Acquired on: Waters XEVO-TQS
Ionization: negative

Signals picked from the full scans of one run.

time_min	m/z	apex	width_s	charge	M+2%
0.75	170.804	7.2e6	11	-	-
0.75	171.252	7.0e6	13	-	-
0.75	170.740	6.8e6	13	-	-
0.75	170.996	6.4e6	13	-	-
0.75	338.917	5.2e6	42	-	-
0.75	158.511	4.8e6	32	-	-
0.75	338.853	4.8e6	26	-	-
0.79	158.896	8.5e6	26	-	-
0.84	255.054	2.0e7	13	-	-
0.84	255.246	1.5e7	13	-	-
0.84	116.897	1.4e7	21	-	-
0.84	116.640	1.3e7	26	-	-
0.84	117.153	1.2e7	21	-	-
0.84	255.502	1.1e7	18	-	-
0.84	283.350	1.1e7	21	-	-
0.84	117.217	9.1e6	24	-	-
0.84	282.838	7.9e6	16	-	-
0.84	254.670	6.3e6	13	-	-
0.88	159.152	6.4e6	42	-	-
1.01	244.299	4.4e6	26	-	-
1.05	243.595	1.9e7	74	-	-
1.05	243.403	1.5e7	24	-	-
1.05	244.171	1.3e7	21	-	-
1.14	235.208	1.4e7	50	-	-
1.14	116.769	1.3e7	45	-	-
1.14	116.448	1.1e7	21	-	-
1.14	158.896	6.8e6	29	-	-
1.14	159.024	6.8e6	34	-	-
1.19	234.760	1.9e7	50	-	-
1.19	234.952	1.9e7	50	-	-
1.19	116.961	1.8e7	40	-	-
1.19	235.016	1.7e7	50	-	-
1.19	116.897	1.6e7	29	-	-
1.19	116.833	1.6e7	45	-	-
1.19	235.144	1.6e7	45	-	-
1.19	117.089	1.4e7	47	-	-
1.19	234.696	1.3e7	50	-	-
1.19	235.272	1.0e7	53	-	-
1.19	288.343	9.7e6	34	-	-
1.19	254.990	7.1e6	45	-	-
1.19	255.118	6.0e6	45	-	-
1.19	254.798	5.5e6	42	-	-
1.19	325.025	5.1e6	40	-	-
1.19	255.374	4.8e6	53	-	-
1.23	287.831	3.2e7	29	-	-
1.23	288.151	3.1e7	26	-	-
1.23	287.703	3.1e7	24	-	-
1.23	287.895	3.0e7	26	-	-
1.23	287.767	3.0e7	37	-	-
1.23	287.959	2.9e7	32	-	-
1.23	287.639	2.8e7	29	-	-
1.23	288.023	2.8e7	29	-	-
1.23	287.575	2.8e7	24	-	-
1.23	288.087	2.6e7	29	-	-
1.23	287.511	2.4e7	24	-	-
1.23	288.215	2.2e7	32	-	-
1.23	287.447	2.0e7	24	-	-
1.23	116.704	1.4e7	40	-	-
1.23	117.153	1.3e7	34	-	-
1.23	287.383	1.2e7	21	-	-
1.23	117.217	9.7e6	42	-	-
1.23	158.639	9.5e6	18	-	-
1.23	288.792	9.1e6	24	-	-
1.23	116.512	8.8e6	45	-	-
1.23	232.967	8.7e6	29	-	-
1.23	288.856	8.4e6	29	-	-
1.23	158.832	7.6e6	32	-	-
1.23	158.768	7.5e6	21	-	-
1.23	288.984	7.4e6	24	-	-
1.23	288.535	7.3e6	34	-	-
1.23	288.471	7.3e6	26	-	-
1.23	289.112	7.2e6	29	-	-
1.23	266.897	7.1e6	47	-	-
1.23	289.048	6.4e6	32	-	-
1.23	289.240	5.9e6	34	-	-
1.23	231.943	5.8e6	34	-	-
1.23	232.007	5.6e6	45	-	-
1.23	232.775	5.6e6	45	-	-
1.23	283.286	5.6e6	45	-	-
1.23	266.769	5.4e6	37	-	-
1.23	231.879	5.3e6	32	-	-
1.23	159.152	5.1e6	26	-	-
1.23	117.281	5.0e6	45	-	-
1.23	232.071	5.0e6	45	-	-
1.23	232.199	4.9e6	45	-	-
1.27	288.279	1.7e7	37	-	-
1.27	117.025	1.6e7	47	-	-
1.27	116.640	1.4e7	40	-	-
1.27	116.576	1.1e7	37	-	-
1.27	288.599	7.4e6	24	-	-
1.27	267.089	6.8e6	45	-	-
1.27	159.216	6.6e6	18	-	-
1.27	159.088	6.4e6	26	-	-
1.27	158.575	6.3e6	21	-	-
1.27	325.345	6.2e6	37	-	-
1.27	267.025	6.1e6	47	-	-
1.27	231.751	5.1e6	45	-	-
1.27	283.414	5.0e6	50	-	-
1.27	201.278	4.6e6	55	-	-
1.32	62.283	1.4e7	47	-	-
